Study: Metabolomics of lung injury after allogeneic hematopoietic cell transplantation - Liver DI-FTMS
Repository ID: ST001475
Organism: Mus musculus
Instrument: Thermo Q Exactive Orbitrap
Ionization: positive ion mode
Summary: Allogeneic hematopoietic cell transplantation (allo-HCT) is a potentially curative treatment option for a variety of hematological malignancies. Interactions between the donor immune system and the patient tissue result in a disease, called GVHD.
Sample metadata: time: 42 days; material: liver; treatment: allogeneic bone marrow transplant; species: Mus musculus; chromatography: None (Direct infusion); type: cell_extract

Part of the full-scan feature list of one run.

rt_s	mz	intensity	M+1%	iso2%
60	920.765	1.3e6	-	-
71	786.601	1.3e7	61	35
71	900.801	1.2e7	80	51
71	761.580	1.1e7	30	29
71	870.755	1.1e7	80	38
71	785.580	7.3e6	37	36
71	809.580	6.8e6	41	33
71	920.770	5.7e6	66	61
71	834.601	5.2e6	65	40
71	789.611	5.2e6	54	40
71	813.611	4.8e6	17	40
71	904.811	3.7e6	61	57
71	886.817	3.7e6	77	71
71	852.782	3.6e6	83	81
71	905.826	3.0e6	73	55
71	861.814	2.9e6	32	97
71	844.739	2.9e6	-	-
71	666.618	2.9e6	46	-
71	369.352	2.5e6	34	-
71	765.593	2.4e6	49	78
71	868.739	2.4e6	68	29
71	269.226	2.3e6	25	-
71	865.827	2.2e6	47	56
71	837.611	2.0e6	64	36
71	859.798	2.0e6	-	-
71	770.610	1.9e6	44	-
71	812.655	1.9e6	58	-
71	910.835	1.8e6	63	70
71	769.607	1.8e6	60	93
71	780.552	1.8e6	-	-
71	767.533	1.7e6	39	44
71	792.621	1.6e6	73	78
71	813.593	1.6e6	43	87
71	817.624	1.4e6	-	-
71	703.575	1.4e6	50	-
71	792.554	1.4e6	59	-
71	793.606	1.4e6	-	-
71	820.737	1.4e6	82	-
71	913.845	1.4e6	75	80
71	820.617	1.1e6	72	67
71	795.613	1.1e6	-	-
71	795.631	1.1e6	77	83
71	911.843	1.1e6	-	-
71	928.815	9.7e5	85	-
71	462.147	9.3e5	-	-
71	868.838	9.2e5	58	64
71	610.541	9.1e5	-	-
71	173.449	8.9e5	-	-
71	930.844	8.3e5	78	-
71	505.411	8.3e5	-	-
71	791.542	7.6e5	-	-
71	821.638	7.5e5	-	-
71	798.641	7.5e5	72	104
71	270.279	7.4e5	-	-
71	865.819	7.0e5	-	-
71	759.564	7.0e5	-	-
71	529.399	7.0e5	-	-
71	802.655	6.9e5	-	-
71	790.559	6.5e5	-	-
71	772.549	6.4e5	-	-
71	773.553	6.2e5	-	-
71	733.557	6.0e5	-	-
71	787.669	5.1e5	-	-
71	735.564	4.6e5	-	-
71	947.780	4.6e5	-	-
76	874.786	4.3e7	80	51
76	872.770	3.3e7	81	47
76	758.570	2.8e7	65	36
76	877.796	2.2e7	40	41
76	782.569	2.0e7	60	34
76	810.601	1.5e7	62	37
76	806.569	1.5e7	68	41
76	875.781	1.5e7	57	31
76	878.799	1.4e7	64	66
76	898.786	1.1e7	88	53
76	848.770	9.9e6	81	49
76	846.755	9.9e6	80	58
76	896.770	8.8e6	84	48
76	882.813	8.8e6	51	86
76	881.809	8.1e6	60	97
76	886.826	7.2e6	62	104
76	885.823	6.5e6	75	102
76	901.796	6.4e6	59	27
76	889.836	6.0e6	77	85
76	890.839	5.9e6	75	66
76	762.583	5.5e6	60	44
76	899.780	4.9e6	47	18
76	851.780	4.8e6	23	62
76	786.583	4.6e6	64	59
76	764.523	4.4e6	57	41
76	878.790	4.3e6	20	85
76	668.634	4.3e6	48	18
76	894.754	4.1e6	86	44
76	873.765	3.9e6	57	27
76	904.816	3.7e6	68	58
76	810.583	3.4e6	80	57
76	881.800	3.4e6	22	82
76	768.554	3.2e6	50	26
76	814.614	3.1e6	23	50
76	753.614	3.0e6	44	-
76	860.811	3.0e6	31	100
76	925.796	3.0e6	57	33
76	734.570	2.9e6	52	20
76	856.796	2.7e6	74	106
76	832.585	2.7e6	69	46
76	845.742	2.6e6	49	55
76	859.807	2.5e6	34	69
76	789.593	2.3e6	28	89
76	772.617	2.2e6	39	68
76	766.596	2.2e6	45	85
76	790.596	2.1e6	27	74
76	860.802	2.0e6	87	85
76	756.554	2.0e6	68	30
76	640.603	1.9e6	45	-
76	288.290	1.9e6	-	-
76	906.775	1.8e6	74	52
76	897.765	1.8e6	49	-
76	946.786	1.6e6	83	59
76	813.684	1.5e6	59	-
76	904.760	1.5e6	80	53
76	740.523	1.5e6	56	40
76	879.741	1.5e6	50	53
76	804.551	1.4e6	70	-
76	814.596	1.4e6	42	73
76	918.754	1.4e6	82	-
76	880.745	1.3e6	42	49
76	496.340	1.3e6	36	-
76	796.617	1.2e6	75	71
76	914.848	1.2e6	83	86
76	899.878	1.1e6	91	73
76	536.165	1.1e6	-	-
76	892.739	9.9e5	75	-
76	819.613	9.6e5	-	-
76	936.750	9.6e5	78	-
76	817.606	9.1e5	-	-
76	907.770	8.9e5	-	-
76	776.639	8.9e5	76	-
76	909.786	8.9e5	-	-
76	820.634	8.8e5	-	-
76	917.859	8.7e5	80	60
76	869.841	8.3e5	71	75
76	716.523	8.2e5	71	-
76	818.723	8.1e5	76	-
76	822.641	7.1e5	82	99
76	744.554	6.9e5	-	-
76	903.741	6.3e5	-	-
76	902.744	6.1e5	-	-
76	888.802	6.0e5	-	-
76	930.775	6.0e5	87	-
76	834.786	5.7e5	-	-
76	737.580	5.6e5	-	-
76	861.774	5.4e5	-	-
76	936.833	5.4e5	-	-
76	830.772	5.1e5	-	-
76	826.759	4.9e5	-	-
76	832.779	4.8e5	-	-
76	415.212	4.5e5	-	-
81	903.812	6.0e6	49	38
81	922.786	4.7e6	88	63
81	855.794	2.6e6	72	105
81	864.824	2.5e6	43	61
81	855.785	2.0e6	-	-
81	701.619	2.0e6	47	-
81	909.830	1.6e6	56	86
81	910.844	1.5e6	75	84
81	926.799	1.5e6	65	44
81	927.811	1.5e6	54	-
81	948.801	1.3e6	84	69
81	818.628	1.2e6	-	-
81	886.400	1.2e6	58	-
81	944.770	1.1e6	82	-
81	877.726	1.1e6	81	60
81	819.631	1.0e6	-	-
81	818.610	1.0e6	-	-
81	524.371	1.0e6	-	-
81	768.536	9.5e5	-	-
81	790.538	9.0e5	-	-
81	830.569	8.6e5	-	-
81	642.619	7.6e5	-	-
81	842.723	7.3e5	70	-
81	823.749	7.3e5	74	-
81	742.538	6.9e5	75	-
81	807.562	6.6e5	-	-
81	931.843	6.2e5	-	-
81	898.798	6.0e5	-	-
81	829.799	5.9e5	-	-
81	953.827	5.5e5	-	-
81	771.546	5.4e5	-	-
81	952.815	5.2e5	-	-
81	828.766	5.1e5	-	-
81	826.654	5.1e5	-	-
87	882.804	3.2e6	89	101
87	885.814	3.0e6	-	-
87	908.826	1.7e6	80	-
87	773.620	1.6e6	62	62
87	820.739	1.5e6	76	54
87	781.555	1.2e6	64	57
87	828.551	1.2e6	75	-
87	388.254	1.2e6	-	-
87	794.610	1.2e6	-	-
